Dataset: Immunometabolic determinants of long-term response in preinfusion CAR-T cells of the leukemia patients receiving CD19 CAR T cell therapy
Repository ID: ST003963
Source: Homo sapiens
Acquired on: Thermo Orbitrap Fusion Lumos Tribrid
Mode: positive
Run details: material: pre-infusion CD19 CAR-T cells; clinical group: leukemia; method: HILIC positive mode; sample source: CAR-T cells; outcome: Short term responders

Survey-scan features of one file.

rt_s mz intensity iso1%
271 203.2141 8.7e4 -
271 388.2542 1.5e5 -
271 716.5218 1.4e5 -
271 622.4807 1.1e5 -
271 432.2801 9.7e4 -
272 154.9773 3.2e5 -
272 200.2373 3.1e5 -
272 268.1040 9.7e5 12
272 274.2740 2.0e5 -
273 114.0661 3.1e5 -
273 178.2839 2.7e5 -
273 224.1757 1.6e5 -
273 230.2479 1.4e5 -
273 157.1699 1.3e5 -
273 204.2229 1.1e5 -
273 369.3475 8.8e4 -
274 202.0003 9.9e4 -
274 115.0865 4.6e5 -
275 98.0712 3.3e5 -
275 678.4700 2.6e5 37
275 85.0760 1.9e5 -
275 690.4697 1.1e5 51
275 124.0869 9.2e4 -
276 676.4546 1.4e5 -
276 239.1289 1.9e5 -
276 664.4555 1.7e5 31
277 138.0490 5.0e5 -
277 115.0865 4.4e5 -
277 153.1386 9.0e4 -
277 131.1623 8.2e5 6
277 277.1911 2.9e5 -
277 156.1495 1.2e5 -
278 147.1128 4.9e5 -
278 636.4233 3.5e5 31
279 306.0053 2.1e5 -
280 83.0603 6.5e5 -
280 130.1646 8.6e4 -
280 159.0277 3.7e5 -
280 622.4074 1.7e5 43
280 620.3925 9.8e4 47
